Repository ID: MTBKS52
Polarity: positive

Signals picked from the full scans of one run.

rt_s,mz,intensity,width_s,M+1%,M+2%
57,1750.055,3.9e1,3,-,-
57,219.101,3.5e1,2,-,-
57,462.185,3.5e1,3,-,-
57,231.099,3.5e1,3,-,-
57,448.161,3.4e1,4,-,-
57,115.040,3.3e1,3,-,-
57,1055.300,3.2e1,3,-,-
57,223.064,2.7e1,5,-,-
57,1039.336,2.3e1,2,-,-
57,696.214,5.3e1,3,-,-
57,152.057,5.2e1,2,-,-
57,867.771,2.6e1,2,-,-
57,305.135,2.4e1,4,-,-
57,133.060,2.2e1,4,-,-
58,370.077,3.4e1,5,-,-
58,631.146,2.5e1,3,-,-
58,294.004,2.0e1,3,-,-
58,397.043,5.0e1,5,-,-
58,370.081,2.5e1,4,-,-
58,673.184,2.4e1,5,-,-
59,836.119,4.1e1,6,-,-
59,797.132,3.5e1,4,-,-
59,494.020,2.3e1,3,-,-
59,839.124,2.3e1,5,-,-
59,104.071,9.9e0,5,-,-
59,533.061,2.7e1,4,-,-
59,382.914,2.3e1,3,-,-
60,843.142,2.8e1,4,-,-
60,433.018,2.8e1,6,-,-
60,306.002,2.6e1,6,-,-
61,460.202,5.0e1,4,-,-
61,219.029,2.1e1,3,-,-
61,304.145,9.1e0,4,-,-
62,531.061,4.4e1,6,-,-
62,495.010,5.2e1,8,-,-
63,433.028,1.7e1,4,-,-
63,177.958,1.1e1,12,-,-
63,233.982,1.7e1,5,-,-
64,277.031,5.0e1,5,-,-
64,159.944,1.4e1,6,-,-
64,489.188,1.0e1,3,-,-
65,113.965,1.8e1,7,-,-
65,264.023,2.2e1,4,-,-
66,322.967,5.1e1,5,-,-
66,185.008,4.4e1,5,-,-
66,321.960,3.3e1,5,-,-
66,138.058,9.1e0,6,-,-
66,185.012,3.9e1,9,-,-
67,259.965,1.0e1,4,-,-
67,205.951,3.1e1,3,-,-
67,324.011,2.7e1,5,-,-
67,324.969,2.1e1,3,-,-
68,157.015,3.0e1,17,-,-
68,275.996,3.2e1,3,-,-
69,333.961,1.9e1,5,-,-
69,177.956,1.4e1,5,-,-
70,396.035,3.1e1,3,-,-
71,185.006,2.6e1,3,-,-
73,130.967,2.8e1,5,-,-
73,215.021,1.0e1,4,-,-
73,158.961,2.8e1,9,-,-
73,397.032,2.0e1,10,-,-
74,113.963,2.9e1,3,-,-
74,147.076,1.9e1,3,-,-
74,202.963,9.1e0,5,-,-
74,118.942,9.1e0,8,-,-
74,275.994,3.9e1,5,-,-
74,133.059,9.1e0,5,-,-
75,259.966,1.7e1,6,-,-
75,143.954,1.7e1,5,-,-
75,383.083,2.0e1,4,-,-
75,114.973,1.4e1,9,-,-
76,277.108,3.4e1,7,-,-
76,233.989,9.1e0,6,-,-
76,277.103,2.3e1,5,-,-
76,127.044,1.5e1,5,-,-
77,275.990,3.7e1,5,-,-
78,365.104,4.9e1,8,-,-
78,186.959,1.4e1,7,-,-
78,112.051,4.5e1,2,-,-
78,189.040,1.7e1,4,-,-
78,129.023,1.6e1,5,-,-
79,136.065,3.2e1,3,-,-
79,130.088,2.8e1,2,-,-
79,495.009,1.3e1,3,-,-
80,128.953,3.1e1,9,-,-
80,124.040,2.4e1,3,-,-
80,275.994,2.3e1,5,-,-
80,143.959,1.5e1,8,-,-
81,113.966,2.9e1,10,-,-
81,202.956,9.1e0,5,-,-
82,134.048,1.0e1,8,-,-
83,141.960,4.8e1,21,-,-
83,277.031,2.4e1,4,-,-
84,261.058,3.4e1,5,-,-
85,128.951,2.8e1,3,-,-
85,104.057,2.5e1,5,-,-
85,283.952,1.6e1,3,-,-
85,189.039,1.3e1,7,-,-
86,113.967,2.5e1,5,-,-
86,269.972,1.9e1,6,-,-
86,102.055,1.3e1,5,-,-
86,358.970,1.0e1,2,-,-
87,261.063,3.4e1,3,-,-
87,158.960,2.9e1,7,-,-
87,117.935,1.0e1,2,-,-
88,308.086,1.5e1,3,-,-
88,115.038,1.4e1,3,-,-
89,185.010,4.4e1,5,-,-
89,148.065,1.7e1,7,-,-
89,213.963,9.1e0,5,-,-
89,141.019,4.8e1,2,-,-
89,147.077,1.0e1,6,-,-
90,222.062,5.1e1,3,-,-
90,143.034,4.3e1,5,-,-
90,123.010,1.8e1,4,-,-
90,187.107,1.6e1,3,-,-
90,431.964,1.5e1,3,-,-
90,643.162,1.4e1,3,-,-
90,187.025,1.1e1,4,-,-
90,338.094,4.4e1,4,-,-
90,347.982,2.1e1,3,-,-
90,415.087,1.5e1,2,-,-
90,106.051,1.0e1,2,-,-
91,230.991,4.7e1,4,-,-
91,409.020,3.8e1,4,-,-
91,406.146,2.2e1,3,-,-
91,229.156,4.3e1,4,-,-
91,147.028,3.6e1,2,-,-
91,683.923,2.2e1,4,-,-
91,492.901,1.4e1,4,-,-
92,201.957,4.5e1,6,-,-
92,287.979,3.2e1,3,-,-
92,344.924,1.6e1,3,-,-
92,348.074,3.5e1,3,-,-
92,589.055,1.1e1,4,-,-
93,188.094,1.3e1,6,-,-
93,263.961,1.6e1,2,-,-
93,346.125,1.4e1,5,-,-
94,143.956,2.1e1,3,-,-
94,114.972,1.4e1,7,-,-
95,130.968,3.6e1,6,-,-
95,256.131,2.0e1,9,-,-
97,104.106,1.7e1,4,-,-
98,261.064,2.2e1,5,-,-
99,211.964,2.1e1,6,-,-
99,256.956,2.0e1,4,-,-
100,117.938,1.6e1,5,-,-
102,139.001,1.5e1,7,-,-
102,127.041,1.2e1,9,-,-
102,117.933,1.1e1,6,-,-
104,145.930,1.6e1,4,-,-
104,135.948,1.0e1,3,-,-
104,643.180,9.1e0,7,-,-
106,135.944,1.4e1,3,-,-
106,159.967,9.6e0,4,-,-
106,128.953,3.7e1,31,-,-
106,143.959,1.9e1,4,-,-
106,322.583,1.2e1,4,-,-
107,186.959,1.9e1,6,-,-
107,139.020,1.3e1,3,-,-
107,111.029,1.2e1,6,-,-
107,275.887,1.1e1,3,-,-
107,107.954,1.0e1,6,-,-
110,190.074,1.9e1,4,-,-
110,514.131,4.4e1,3,-,-
110,323.082,4.1e1,4,-,-
110,330.066,3.1e1,3,-,-
110,186.956,1.7e1,5,-,-
110,337.090,1.3e1,3,-,-
111,644.167,1.6e1,5,-,-
111,102.128,1.2e1,4,-,-
111,290.570,1.1e1,4,-,-
111,115.038,1.4e1,5,-,-
111,133.053,1.0e1,5,-,-
112,229.155,3.9e1,9,-,-
112,543.055,3.3e1,2,-,-
112,387.977,2.5e1,5,-,-
112,143.961,1.1e1,3,-,-
112,229.158,4.7e1,6,-,-
112,117.939,1.2e1,4,-,-
114,538.131,2.3e1,6,-,-
114,115.960,9.1e0,4,-,-
114,241.155,3.6e1,5,-,-
114,119.050,3.5e1,3,-,-
114,814.266,1.4e1,3,-,-
115,308.088,5.0e1,5,20,-
115,269.164,3.1e1,4,-,-
115,137.079,2.6e1,4,-,-
115,450.202,2.3e1,3,-,-
115,199.945,1.2e1,5,-,-
115,113.966,4.5e1,11,-,-
115,189.957,4.3e1,3,-,-
115,346.058,3.4e1,4,-,-
115,549.256,1.1e1,4,-,-
116,112.958,9.1e0,6,-,-
117,245.031,2.8e1,5,-,-
117,139.027,1.0e1,9,-,-
117,170.045,4.3e1,3,-,-
117,205.035,2.3e1,8,-,-
117,143.961,1.3e1,4,-,-
118,169.016,4.0e1,5,-,-
118,117.937,1.0e1,9,-,-
119,260.157,2.9e1,3,-,-
121,121.067,1.4e1,4,-,-
122,702.120,2.6e1,2,-,-
122,233.151,2.4e1,3,-,-
122,114.969,1.0e1,4,-,-
123,116.074,1.4e1,5,-,-
123,307.082,1.4e1,4,-,-
123,133.107,3.4e1,3,-,-
123,516.230,1.0e1,3,-,-
125,128.955,3.4e1,3,-,-
125,145.930,1.3e1,4,-,-
127,115.967,1.1e1,4,-,-
127,157.999,9.1e0,5,-,-
128,346.113,4.6e1,3,-,-
129,186.963,2.9e1,7,-,-
129,143.962,1.2e1,6,-,-
132,186.958,3.0e1,17,-,-
132,112.961,1.1e1,4,-,-
133,481.115,2.0e1,3,-,-
133,130.971,4.8e1,6,-,-
133,268.106,1.6e1,5,-,-
133,241.890,1.0e1,3,-,-
134,141.960,5.1e1,13,-,-
135,112.957,1.0e1,7,-,-
136,111.024,1.5e1,4,-,-
136,145.935,1.4e1,6,-,-
137,177.107,2.8e1,3,-,-
137,203.140,2.2e1,3,-,-
137,115.965,1.0e1,5,-,-
138,191.083,9.1e0,4,-,-
139,111.020,1.8e1,11,-,-
140,114.969,1.5e1,9,-,-
140,143.960,1.4e1,5,-,-
140,189.124,1.6e1,3,-,-
142,186.960,2.4e1,3,-,-
142,117.946,1.0e1,4,-,-
143,325.095,1.8e1,3,-,-
143,112.020,9.1e0,5,-,-
145,217.157,2.4e1,4,-,-
146,128.954,4.4e1,32,-,-
146,111.979,1.0e1,4,-,-
148,158.005,1.7e1,5,-,-
149,141.961,4.6e1,11,-,-
149,145.933,1.7e1,7,-,-
149,322.082,9.1e0,6,-,-
149,111.019,2.0e1,8,-,-
150,215.133,1.0e1,2,-,-
150,113.963,3.7e1,5,-,-
151,111.984,1.3e1,4,-,-
151,114.972,1.2e1,7,-,-
152,102.093,9.1e0,2,-,-
152,189.958,2.7e1,4,-,-
152,247.964,2.7e1,4,-,-
153,159.964,1.1e1,3,-,-
153,112.957,9.1e0,8,-,-
154,131.052,3.5e1,2,-,-
154,149.062,2.9e1,3,-,-
154,452.183,1.6e1,5,-,-
157,111.024,1.9e1,7,-,-
157,115.964,1.1e1,4,-,-
157,141.959,4.3e1,12,-,-
157,338.103,2.5e1,5,-,-
157,435.155,1.6e1,2,-,-
157,112.017,1.1e1,3,-,-
158,368.096,3.9e1,3,-,-
159,117.939,1.2e1,3,-,-
160,145.930,1.5e1,8,-,-
160,100.507,1.0e1,6,-,-
161,141.961,4.6e1,16,-,-
161,158.005,1.0e1,4,-,-
163,242.098,4.4e1,3,-,-
163,202.106,2.9e1,3,-,-
163,158.001,1.5e1,3,-,-
163,143.959,1.2e1,8,-,-
163,111.984,1.2e1,7,-,-
164,117.934,9.7e0,6,-,-
164,115.964,1.2e1,5,-,-
165,112.019,9.1e0,8,-,-
166,128.953,5.2e1,13,-,-
168,159.031,2.7e1,2,-,-
168,117.939,1.0e1,5,-,-
169,111.984,1.2e1,3,-,-
170,114.973,1.5e1,16,-,-
171,115.963,1.4e1,2,-,-
172,260.054,1.4e1,3,-,-
172,145.929,1.0e1,3,-,-
173,159.030,1.6e1,2,-,-
173,139.022,1.4e1,7,-,-
173,110.017,1.0e1,4,-,-
173,132.101,1.1e1,5,-,-
174,159.968,1.3e1,3,-,-
174,130.012,9.1e0,5,-,-
175,128.955,4.8e1,5,-,-
177,342.212,4.1e1,2,-,-
177,328.192,2.0e1,4,-,-
178,171.993,9.1e0,8,-,-
178,145.930,1.2e1,6,-,-
179,186.962,2.7e1,5,-,-
179,111.988,9.1e0,5,-,-
180,169.976,9.1e0,4,-,-
181,158.007,1.5e1,3,-,-
182,145.938,1.1e1,5,-,-
182,139.026,1.1e1,6,-,-
183,298.099,5.0e1,3,-,-
184,117.939,9.6e0,16,-,-
187,111.021,3.0e1,36,-,-
187,100.510,1.5e1,5,-,-
187,156.969,9.1e0,10,-,-
187,186.956,2.2e1,7,-,-
188,112.961,1.7e1,5,-,-
189,110.022,1.0e1,4,-,-
190,154.996,1.4e1,6,-,-
190,115.967,1.3e1,3,-,-
190,142.968,9.8e0,2,-,-
191,143.964,1.1e1,6,-,-
191,303.143,1.0e1,3,-,-
191,186.961,2.9e1,19,-,-
192,139.021,1.0e1,9,-,-
192,112.016,1.1e1,3,-,-
193,146.066,2.2e1,5,-,-
193,192.069,1.7e1,3,-,-
194,229.153,1.4e1,3,-,-
195,140.048,2.4e1,3,-,-
195,112.963,1.0e1,2,-,-
195,353.088,4.0e1,3,-,-
197,112.961,1.3e1,5,-,-
197,111.989,1.5e1,3,-,-
197,102.097,9.1e0,5,-,-
198,112.018,1.2e1,7,-,-
199,158.004,1.4e1,15,-,-
199,145.932,1.3e1,12,-,-
200,277.116,1.4e1,3,-,-
200,110.021,9.4e0,7,-,-
200,159.970,9.1e0,3,-,-
200,170.060,9.1e0,2,-,-
201,441.105,1.8e1,4,-,-
202,573.249,2.2e1,3,-,-
202,114.973,1.8e1,3,-,-
203,111.979,2.0e1,4,-,-
204,114.093,1.3e1,4,-,-
204,112.957,1.5e1,3,-,-
208,128.953,4.8e1,39,-,-
208,169.987,1.1e1,5,-,-
209,141.961,4.5e1,58,-,-
209,186.962,2.7e1,7,-,-
210,145.932,1.6e1,8,-,-
211,128.956,4.6e1,6,-,-
211,129.039,1.0e1,4,-,-
211,374.234,9.1e0,4,-,-
213,112.954,9.8e0,6,-,-
215,111.982,1.5e1,4,-,-
216,115.966,1.5e1,23,-,-
217,114.973,1.4e1,12,-,-
217,145.939,1.3e1,4,-,-
217,607.595,1.8e1,3,-,-
218,613.142,5.1e1,3,-,-
218,635.073,2.4e1,3,-,-
218,680.065,2.0e1,3,-,-
218,619.110,1.1e1,3,-,-
218,600.136,9.1e0,4,-,-
218,130.159,1.6e1,4,-,-
218,582.730,1.6e1,5,-,-
218,338.546,1.6e1,2,-,-
218,112.018,1.4e1,10,-,-
218,158.001,1.1e1,6,-,-
219,438.191,3.2e1,4,-,-
220,438.185,3.1e1,10,-,-
221,110.019,1.1e1,18,-,-
222,111.982,1.4e1,4,-,-
222,112.964,1.1e1,4,-,-
223,186.961,2.7e1,9,-,-
223,111.990,1.1e1,3,-,-
223,147.048,1.9e1,3,-,-
223,621.209,1.9e1,4,-,-
224,743.212,1.3e1,4,-,-
224,117.938,1.3e1,3,-,-
224,130.009,9.1e0,3,-,-
224,158.004,1.8e1,3,-,-
224,112.959,1.1e1,5,-,-
224,693.078,9.1e0,3,-,-
225,221.061,1.2e1,2,-,-
226,113.966,5.2e1,11,-,-
226,727.212,1.8e1,4,-,-
227,128.952,4.7e1,16,-,-
227,171.992,9.1e0,6,-,-
227,408.173,2.1e1,4,-,-
228,186.958,2.9e1,5,-,-
228,637.140,9.1e0,5,-,-
229,1216.230,3.4e1,3,-,-
229,597.142,3.3e1,8,-,-
229,265.158,2.2e1,3,-,-
229,609.105,1.9e1,5,86,-
229,600.121,1.3e1,3,-,-
229,732.033,1.3e1,4,-,-
229,1218.223,9.1e0,6,-,-
229,1183.282,4.5e1,4,71,31
229,607.601,3.4e1,6,-,-
